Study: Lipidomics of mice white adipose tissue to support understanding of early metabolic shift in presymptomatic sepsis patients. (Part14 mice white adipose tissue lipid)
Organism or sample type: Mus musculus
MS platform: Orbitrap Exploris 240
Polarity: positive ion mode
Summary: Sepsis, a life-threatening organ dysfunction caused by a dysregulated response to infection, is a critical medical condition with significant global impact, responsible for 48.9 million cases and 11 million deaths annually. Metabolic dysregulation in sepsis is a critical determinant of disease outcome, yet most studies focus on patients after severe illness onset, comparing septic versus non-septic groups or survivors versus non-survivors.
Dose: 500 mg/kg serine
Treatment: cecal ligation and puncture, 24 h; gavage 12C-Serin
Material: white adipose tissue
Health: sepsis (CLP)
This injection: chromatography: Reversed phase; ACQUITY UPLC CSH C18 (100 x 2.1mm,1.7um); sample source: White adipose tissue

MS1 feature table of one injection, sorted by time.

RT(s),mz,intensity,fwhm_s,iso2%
67,316.321,3.1e5,9,-
67,732.547,3.0e5,6,-
68,410.348,9.2e5,5,6
68,291.253,8.6e5,3,-
68,424.342,5.7e5,4,-
69,530.288,1.0e6,3,-
69,688.521,4.0e5,6,-
69,291.232,3.9e5,4,-
69,644.495,4.1e5,7,-
69,307.227,3.5e5,7,-
70,349.295,5.3e5,5,-
70,366.322,2.8e5,5,-
71,355.284,9.9e5,7,-
71,418.353,5.3e5,5,-
71,600.468,4.2e5,7,-
71,395.277,3.1e5,6,-
72,556.442,4.7e5,7,-
72,546.400,3.7e5,3,-
73,502.374,5.3e5,4,-
74,326.378,4.7e5,4,-
74,521.118,3.4e5,5,28
75,458.348,9.7e5,4,4
75,281.295,8.0e5,3,-
77,414.322,1.4e6,4,-
77,397.295,6.8e5,4,-
77,470.384,5.6e5,3,-
77,732.547,3.7e5,4,-
77,424.363,3.9e5,7,-
78,284.331,3.9e6,4,2
78,330.337,3.3e6,4,2
78,417.336,9.0e5,3,-
78,688.521,4.9e5,4,-
79,370.295,2.3e6,5,-
79,426.358,7.4e5,4,-
79,227.128,7.2e5,5,-
79,398.326,4.6e5,5,-
79,353.269,3.2e5,5,-
79,371.363,3.2e5,4,-
79,293.248,2.1e6,4,2
79,644.494,6.1e5,4,-
79,333.240,5.6e5,3,-
80,400.342,1.2e6,5,-
80,298.347,5.5e5,4,-
81,277.216,1.1e6,6,-
81,331.224,9.1e5,5,-
81,482.136,2.9e5,4,25
81,496.340,3.2e6,5,4
81,600.468,6.3e5,4,8
82,570.458,3.0e5,8,-
83,309.242,3.0e6,6,-
83,354.300,4.4e5,5,-
83,449.079,1.7e6,3,25
83,431.068,1.1e6,4,24
83,556.442,8.0e5,5,-
83,382.331,5.0e5,5,-
83,251.047,4.6e5,2,-
83,471.060,3.6e5,3,-
84,526.431,4.3e5,6,-
84,402.358,1.5e6,4,-
84,426.358,1.2e6,5,-
84,512.416,9.9e5,5,-
85,494.173,2.6e6,5,27
85,270.316,1.5e6,3,-
85,229.001,1.4e6,4,-
85,522.355,1.3e6,5,-
85,219.174,9.1e5,4,-
85,524.164,8.2e5,4,-
85,516.043,6.8e5,5,-
85,359.028,4.5e5,6,-
85,267.000,4.0e5,4,-
86,248.059,3.6e6,4,-
86,227.022,3.5e6,5,-
86,282.050,3.1e6,4,-
86,207.032,2.9e6,3,-
86,449.115,2.3e6,5,-
86,283.048,2.0e6,5,-
86,322.078,1.9e6,3,-
86,203.086,1.9e6,5,-
86,375.095,1.6e6,4,-
86,226.042,1.3e6,4,-
86,227.040,1.2e6,4,-
86,528.393,1.1e6,4,-
86,341.109,1.0e6,5,-
86,462.147,9.3e5,5,-
86,241.074,8.8e5,5,-
86,227.452,8.1e5,2,-
86,628.195,7.7e5,7,-
86,623.064,7.4e5,5,-
86,482.405,7.1e5,5,-
86,267.036,6.8e5,4,-
86,285.009,6.1e5,3,-
86,552.196,4.4e5,7,-
86,531.274,2.5e6,4,-
86,283.030,1.5e6,4,-
86,250.038,1.1e6,4,-
86,360.362,3.9e5,72,-
87,256.300,3.3e6,3,-
87,548.300,1.2e6,4,-
87,468.389,1.2e6,3,-
87,438.379,3.7e5,14,-
88,526.431,3.7e5,10,-
88,424.363,1.1e6,4,-
89,487.352,1.3e6,4,-
89,636.424,4.9e5,4,-
90,250.086,4.1e5,3,-
90,480.309,2.9e5,4,-
91,363.310,7.2e5,3,-
91,431.068,5.7e5,4,24
91,686.574,5.3e5,3,-
91,380.337,5.0e5,3,-
92,523.097,2.9e6,4,31
92,540.124,1.9e6,3,38
92,505.087,9.3e5,4,33
92,568.155,7.5e5,3,36
92,324.290,5.4e5,3,-
92,387.205,4.0e5,3,-
92,352.321,3.6e5,4,-
93,412.379,9.7e5,4,-
94,319.284,6.3e5,3,-
94,355.070,3.6e6,4,17
94,373.081,7.3e5,3,19
94,558.135,3.3e5,5,32
95,654.332,3.0e6,3,7
95,710.395,1.5e6,3,10
95,682.363,8.2e5,3,10
95,637.305,8.1e5,3,9
95,595.137,3.7e5,4,-
97,311.258,3.2e5,10,-
101,532.421,3.5e5,4,-
101,504.390,2.9e5,4,-
101,441.321,2.9e5,5,-
101,219.174,2.8e5,9,-
104,505.087,1.1e6,4,28
104,523.097,1.0e6,6,33
104,540.124,8.8e5,4,33
104,568.155,4.5e5,4,30
104,429.089,2.9e5,9,30
106,309.326,5.1e5,4,-
106,462.313,4.4e5,4,-
108,464.410,6.8e5,4,5
110,312.362,6.8e5,4,-
110,358.368,4.0e6,4,3
110,382.368,2.9e6,4,4
110,521.118,7.1e5,5,30
111,300.290,8.9e5,4,-
111,399.395,7.1e5,5,-
112,584.188,3.5e5,5,31
112,630.170,3.3e5,5,48
112,672.526,3.0e5,4,-
113,523.097,3.7e6,3,32
113,540.124,9.5e5,3,31
113,505.087,8.3e5,5,30
113,568.156,6.0e5,4,32
113,428.374,3.0e5,5,-
113,808.570,2.9e5,9,14
115,628.500,3.7e5,4,-
115,369.384,3.9e5,5,-
115,450.379,3.3e5,3,-
116,524.371,3.8e6,5,5
116,387.311,6.3e5,4,-
116,427.303,5.4e5,4,-
118,326.305,9.5e5,3,-
119,523.098,1.9e6,3,-
121,285.010,3.0e6,4,-
121,503.107,2.9e6,5,-
121,248.059,2.3e6,5,-
121,581.188,2.1e6,5,-
121,504.107,1.8e6,4,-
121,226.042,1.1e6,4,-
121,430.389,1.0e6,4,-
121,227.022,2.3e6,5,-
121,429.088,1.7e6,4,-
121,267.000,1.7e6,5,-
121,227.449,1.7e6,4,-
121,556.118,1.2e6,3,-
121,341.055,1.2e6,5,-
121,207.033,1.0e6,6,-
121,388.394,8.4e5,71,-
122,225.061,3.2e6,5,-
122,268.978,1.4e6,5,-
122,227.451,1.1e6,6,-
122,227.039,7.7e5,5,-
123,358.067,2.4e6,5,-
123,518.369,2.1e6,3,-
123,574.431,1.5e6,3,-
124,546.400,8.8e5,3,-
124,496.421,7.0e5,4,-
124,523.325,6.1e5,3,-
125,270.315,4.0e5,3,-
126,523.097,9.7e5,3,-
126,597.116,7.0e5,5,42
126,540.123,6.9e5,6,-
126,542.122,3.8e5,3,-
127,615.143,7.3e5,6,-
127,616.142,5.8e5,7,-
127,480.157,4.2e5,7,-
127,422.399,3.3e5,3,-
127,452.394,5.2e5,5,-
129,714.605,1.3e6,2,-
129,742.637,1.2e6,3,-
129,728.624,4.2e5,3,-
129,690.141,3.7e5,5,45
130,499.189,3.5e5,7,-
130,736.453,2.9e5,5,-
130,713.512,2.9e6,5,9
130,797.476,7.2e5,5,15
130,712.514,6.4e5,4,-
130,798.425,5.9e5,5,21
130,729.487,4.3e5,5,-
130,669.548,3.2e5,7,-
131,685.577,3.1e6,7,-
131,313.274,2.6e6,4,-
131,714.473,2.0e6,5,15
131,735.485,1.9e6,3,39
131,762.504,1.6e6,3,11
131,1037.772,1.5e6,3,19
131,683.544,1.5e6,4,-
131,680.535,1.4e6,3,-
131,685.521,1.3e6,5,8
131,684.526,9.1e5,2,-
131,729.535,6.3e5,5,34
131,704.585,5.7e5,5,-
131,371.240,5.3e5,6,-
131,399.259,5.3e5,5,-
131,369.241,4.7e5,4,-
131,769.472,4.6e5,4,-
131,425.222,4.3e5,7,-
131,706.990,4.2e5,3,-
131,432.227,3.9e5,3,-
131,651.536,3.8e5,6,-
131,813.501,3.7e5,3,-
131,1036.776,3.6e5,3,-
131,688.524,3.6e5,3,-
132,707.503,3.8e6,7,13
132,690.533,3.6e6,7,-
132,331.284,1.9e6,4,-
132,706.507,7.8e5,7,-
132,709.541,4.3e5,6,-
132,429.089,4.1e5,7,26
132,447.099,1.0e6,5,31
133,483.226,6.3e5,7,-
134,614.143,1.3e6,4,-
134,597.116,8.0e5,4,40
134,616.142,4.5e5,4,-
134,533.280,4.4e5,5,-
134,408.308,2.3e6,3,-
134,448.185,1.5e6,4,24
134,505.087,1.0e6,5,33
134,250.178,7.4e5,4,-
134,424.283,5.8e5,4,-
134,221.175,3.5e5,3,-
134,227.212,2.9e5,3,-
135,228.196,3.2e6,4,-
135,431.384,2.8e6,4,-
135,459.416,2.0e6,4,-
135,714.605,1.4e6,3,-
135,742.636,1.2e6,4,-
135,476.216,1.2e6,4,21
135,211.169,4.9e5,4,-
135,375.094,4.9e5,4,-
135,226.180,4.9e5,4,-
135,778.673,4.6e5,3,-
135,209.154,4.0e5,4,-
135,244.191,3.7e5,4,-
135,266.173,3.5e5,3,-
135,713.610,3.2e5,3,-
135,373.081,3.0e5,8,-
135,728.620,3.0e5,4,-
135,431.159,2.9e5,4,-
135,210.185,2.8e5,3,-
136,445.400,1.2e6,4,-
136,583.208,5.4e5,9,-
136,482.405,2.9e5,41,-
136,690.141,2.1e6,5,46
137,568.155,1.1e6,5,31
137,718.172,7.2e5,4,46
138,540.124,3.0e6,6,28
138,523.097,2.3e6,5,30
138,561.054,2.8e5,4,46
140,725.278,3.3e5,3,-
141,874.483,4.3e5,3,-
142,424.415,9.7e5,4,-
142,519.139,2.7e6,4,31
142,463.131,1.1e6,7,-
142,480.157,9.2e5,4,26
142,547.083,4.1e5,4,33
143,704.191,1.1e6,4,53
143,691.531,4.2e5,4,-
143,707.505,3.6e5,3,-
143,713.512,3.2e5,3,-
144,466.426,9.4e5,5,-
144,959.689,5.0e5,5,27
144,942.718,2.9e5,5,-
144,449.152,2.4e6,3,-
144,943.715,1.3e6,4,21
144,764.426,1.0e6,5,19
144,465.125,9.8e5,4,64
144,232.928,8.0e5,3,-
144,597.116,7.5e5,5,38
144,751.375,7.3e5,5,11
144,451.185,7.1e5,3,-
144,667.410,6.7e5,3,26
144,758.409,6.5e5,4,-
144,530.191,6.5e5,3,-
144,693.426,4.5e5,3,-
144,353.266,4.4e5,4,-
144,467.163,4.4e5,3,-
144,415.237,4.1e5,5,-
144,998.661,3.9e5,4,-
144,300.145,3.9e5,41,-
144,524.175,3.5e5,4,-
144,755.398,3.4e5,3,-
144,1046.580,3.3e5,3,50
144,433.175,3.2e5,3,-
144,403.155,2.8e5,5,-
145,683.387,1.9e6,3,18
145,394.217,1.9e6,5,-
145,214.918,1.8e6,4,-
145,984.609,1.2e6,4,27
145,371.240,1.0e6,5,-
145,210.110,1.0e6,5,-
145,387.182,1.0e6,4,-
145,319.194,9.5e5,4,-
145,750.374,9.1e5,4,-
145,255.944,7.8e5,3,-
145,337.167,7.4e5,5,39
145,699.360,6.8e5,3,79
145,969.731,6.3e5,3,27
145,1000.583,5.2e5,4,34
145,579.106,5.0e5,7,33
145,236.168,4.8e5,6,-
145,1218.844,4.5e5,4,41
145,917.622,4.4e5,4,-
145,405.154,4.3e5,5,41
145,379.282,4.2e5,3,-
145,517.140,4.1e5,5,-
145,467.205,4.1e5,4,-
145,455.169,3.7e5,5,-
145,493.233,3.7e5,3,-
145,335.167,3.7e5,5,-
145,599.435,3.7e5,4,-
145,927.660,3.3e5,3,-
145,717.546,3.2e5,5,-
145,334.159,3.0e5,5,-
145,1234.818,2.9e5,3,52
145,682.388,2.8e5,5,-
146,733.519,2.8e5,3,-
146,447.099,3.8e6,4,23
146,424.282,2.3e6,3,-
146,537.149,2.1e6,5,32
146,408.309,2.0e6,3,-
146,221.175,7.3e5,3,-
146,299.062,6.9e5,6,13
146,266.173,6.3e5,4,-
146,357.049,4.0e5,5,-
147,250.178,1.2e6,4,-
147,226.180,4.9e5,3,-
147,362.303,4.5e5,3,-
147,531.366,4.5e5,7,-
147,211.169,3.8e5,4,-
147,718.172,3.7e5,5,60
147,237.149,2.9e5,3,-
147,746.204,2.8e5,4,49
147,228.196,2.4e6,4,-
147,459.416,1.6e6,5,6
147,582.207,1.3e6,5,33
147,244.191,9.2e5,4,-
147,484.436,8.2e5,5,-
147,596.223,6.6e5,6,-
147,526.410,5.4e5,9,-
147,209.154,2.9e5,4,-
148,431.384,2.1e6,4,-
148,445.400,1.1e6,3,-
149,554.443,3.3e5,7,-
151,705.192,3.2e5,5,-
151,678.471,3.0e5,11,-
154,614.143,8.4e5,5,40
154,597.116,6.2e5,5,37
157,469.081,2.0e6,4,25
157,447.099,2.0e6,4,22
157,547.402,1.3e6,5,8
157,429.089,1.3e6,5,24
157,464.126,1.0e6,4,25
157,485.055,6.6e5,4,30
157,474.313,6.3e5,4,-
157,519.371,3.1e5,5,-
159,340.394,1.3e6,5,-
160,519.139,7.4e5,5,32
160,704.190,3.0e5,5,52
161,410.399,1.7e6,4,4
161,690.140,4.2e5,5,51
162,328.321,4.5e5,4,-
165,836.601,3.4e5,10,21
166,530.376,4.1e5,5,-
169,520.140,3.2e5,6,-
169,582.208,5.1e5,6,33
170,415.342,4.7e5,5,-
170,455.334,4.4e5,5,-
175,227.449,2.5e6,5,-
175,248.059,1.9e6,5,-
